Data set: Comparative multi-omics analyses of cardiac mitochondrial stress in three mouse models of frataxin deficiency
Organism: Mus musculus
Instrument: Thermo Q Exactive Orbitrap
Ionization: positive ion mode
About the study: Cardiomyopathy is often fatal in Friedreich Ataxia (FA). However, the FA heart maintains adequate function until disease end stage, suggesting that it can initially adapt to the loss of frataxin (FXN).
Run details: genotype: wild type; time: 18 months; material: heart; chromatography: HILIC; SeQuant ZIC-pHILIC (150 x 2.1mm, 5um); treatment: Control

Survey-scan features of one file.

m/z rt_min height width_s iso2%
305.047 12.32 2.0e6 11 10
325.042 12.32 1.7e6 11 -
175.144 12.32 1.2e6 6 -
212.095 12.34 1.8e7 58 4
428.036 12.38 5.2e7 12 2
855.065 12.38 2.0e6 11 7
171.149 12.38 1.1e6 6 -
245.042 12.40 6.4e5 11 -
241.048 12.42 7.9e5 11 5
175.144 12.44 2.5e6 11 -
450.018 12.46 7.7e5 23 -
83.060 12.48 2.5e6 15 -
608.088 12.48 9.6e5 11 5
447.067 12.50 1.2e6 10 4
112.087 12.50 8.7e5 40 -
205.118 12.50 6.5e5 10 4
247.093 12.56 4.2e6 20 1
349.054 12.60 4.3e6 10 2
204.087 12.60 3.6e6 9 1
137.046 12.60 2.1e6 11 -
186.076 12.60 1.1e6 7 -
138.055 12.60 5.9e5 9 -
144.982 12.64 7.1e5 29 -
324.059 12.66 1.5e6 10 1
192.032 12.68 1.3e6 11 4
278.063 12.72 1.8e6 20 2
83.060 12.75 2.3e6 12 -
114.091 12.77 9.2e5 42 -
109.028 12.79 1.6e6 11 -
171.149 12.79 1.0e6 37 -
207.005 12.79 8.0e5 11 -
243.026 12.81 4.0e6 18 -
283.018 12.81 2.2e6 19 -
203.150 12.81 1.7e6 16 -
147.076 12.87 1.4e6 34 -
261.037 12.89 4.7e6 14 2
83.060 12.89 1.8e6 5 -
276.107 12.89 6.6e5 15 -
114.091 13.10 8.9e5 17 -
147.076 13.21 1.2e6 19 -
132.077 13.25 1.5e7 27 -
283.018 13.29 8.3e5 17 -
364.064 13.36 4.0e6 12 2
171.149 13.36 1.0e6 30 -
114.091 13.38 8.6e5 6 -
278.063 13.40 4.5e6 12 2
261.036 13.40 3.8e6 12 2
243.026 13.40 2.5e6 11 1
225.015 13.40 2.3e6 12 1
127.039 13.40 1.9e6 10 -
521.066 13.40 8.3e5 10 5
584.088 13.40 6.3e5 14 6
207.005 13.40 6.1e5 11 -
768.031 13.42 6.9e5 10 6
508.002 13.44 1.5e7 16 3
570.998 13.44 9.6e5 16 16
525.029 13.44 7.1e5 16 4
189.159 13.46 6.1e6 16 1
357.249 13.46 4.4e6 24 2
389.095 13.46 2.0e6 11 3
165.051 13.46 6.6e5 22 15
247.093 13.48 2.5e6 42 -
194.084 13.50 6.2e5 54 -
83.060 13.52 2.5e6 21 -
179.128 13.52 1.4e6 17 -
744.081 13.58 1.4e6 13 6
422.035 13.60 1.3e6 14 4
405.009 13.60 7.4e5 22 3
171.149 13.84 9.0e5 8 -
83.060 13.86 1.9e6 12 -
404.025 13.86 6.2e5 14 3
191.139 13.88 2.2e6 10 1
613.158 13.90 5.6e6 12 10
114.066 13.92 1.8e6 147 -
104.070 13.92 1.3e6 136 -
171.113 13.92 1.0e6 40 -
83.060 14.08 1.8e6 20 -
171.149 14.19 8.8e5 18 -
189.134 14.19 6.7e5 20 -
161.128 14.21 1.5e6 7 -
667.082 14.25 1.7e6 14 7
83.060 14.25 1.5e6 14 -
161.128 14.32 2.8e6 7 -
171.149 14.36 9.7e5 13 -
291.082 14.40 6.4e5 12 -
171.149 14.53 9.0e5 8 -
390.022 14.55 8.2e5 14 4
368.040 14.58 6.3e6 12 4
83.060 14.58 1.8e6 21 -
385.067 14.58 8.3e5 12 4
444.031 14.62 1.7e6 16 2
338.030 14.66 7.8e5 13 2
171.149 14.68 9.0e5 12 -
246.181 14.81 1.1e7 19 1
147.076 14.86 1.4e6 5 -
171.113 14.90 1.1e6 91 -
322.992 14.92 2.5e6 11 2
341.003 14.92 2.3e6 11 3
680.998 14.92 7.8e5 10 6
362.984 14.94 7.0e5 18 3
171.149 14.96 9.2e5 14 -
132.077 14.98 2.3e7 5 -
148.060 14.98 2.1e6 5 -
130.050 14.98 1.1e6 6 -
162.112 14.98 7.7e5 5 -
215.016 15.00 6.2e5 11 -
147.076 15.09 1.8e6 7 -
118.086 15.20 2.4e6 302 -
171.149 15.29 8.7e5 21 -
147.113 15.33 2.4e7 14 -
130.086 15.33 5.0e6 14 -
358.200 15.33 8.9e5 13 4
424.101 15.37 7.9e5 12 3
148.116 15.39 1.7e6 17 -
464.081 15.39 8.4e5 12 3
171.149 15.44 9.0e5 29 -
130.159 15.61 8.4e5 65 -
83.060 15.68 1.5e6 13 -
114.091 15.70 1.0e6 275 -
175.119 15.79 4.7e7 19 -
197.101 15.79 7.3e5 20 -
158.092 15.79 6.2e5 12 -
130.097 15.81 1.0e6 28 -
176.116 15.81 7.2e5 20 3
112.087 15.81 6.5e5 134 -
127.098 15.89 1.2e6 18 -
171.149 15.92 9.0e5 20 -
130.159 16.00 8.2e5 142 -
171.149 16.21 8.9e5 7 -
171.149 16.30 8.5e5 16 -
132.077 16.57 7.6e6 5 -
171.149 16.59 9.1e5 9 -
171.149 16.72 8.1e5 22 -
171.149 17.19 8.4e5 11 -
171.149 17.33 8.5e5 32 -
128.953 17.96 7.5e5 73 -
186.034 17.96 5.9e5 159 -
165.051 18.03 7.6e5 16 -
98.071 18.07 7.0e5 10 -
132.077 18.12 1.1e6 19 -
124.087 18.19 1.9e6 12 -
144.982 18.42 1.2e6 14 43
163.133 18.55 5.9e5 34 -
186.034 18.58 1.3e6 21 -
212.095 18.58 1.1e6 33 -
162.034 18.58 6.6e5 22 -
102.055 18.67 7.4e5 7 -
197.001 18.69 1.9e6 8 -
155.974 18.69 1.9e6 5 -
199.001 18.82 1.8e6 10 36
157.975 18.82 7.9e5 9 -
165.051 18.82 7.3e5 27 -
124.087 18.84 2.2e7 9 -
102.055 18.88 9.5e5 27 -
133.061 18.90 6.2e5 27 -
123.079 18.95 1.9e6 5 -
99.079 18.97 5.8e5 6 -
85.076 18.99 7.2e5 25 -
75.055 19.03 6.2e5 27 -
117.066 19.05 2.1e6 15 -
113.071 19.05 1.9e6 15 -
98.071 19.05 1.8e6 11 -
140.082 19.05 1.5e6 15 -
101.071 19.05 1.5e6 11 -
156.077 19.05 1.1e6 15 -
126.066 19.05 1.1e6 15 -
137.082 19.05 9.1e5 14 -
99.055 19.05 8.9e5 11 -
102.066 19.05 8.7e5 11 -
142.061 19.05 7.9e5 15 -
144.077 19.05 7.7e5 15 -
138.066 19.05 7.7e5 14 -
103.050 19.05 7.7e5 27 -
129.066 19.05 7.4e5 15 -
128.082 19.05 7.2e5 15 -
83.060 19.05 7.1e5 15 -
87.055 19.05 7.0e5 27 -
122.071 19.05 6.8e5 14 -
131.081 19.05 6.4e5 15 -
130.061 19.05 6.3e5 25 -
152.082 19.05 6.0e5 14 5
141.066 19.05 5.9e5 15 -
136.062 19.16 7.2e6 25 -
114.066 19.16 2.0e6 25 -
158.154 19.16 1.1e6 25 -
371.315 19.16 8.9e5 25 -
74.060 19.16 8.6e5 11 -
130.050 19.16 7.7e5 25 -
73.076 19.16 7.0e5 13 -
112.087 19.16 6.6e5 14 -
118.086 19.16 6.1e5 15 -
212.095 19.18 1.3e6 15 -
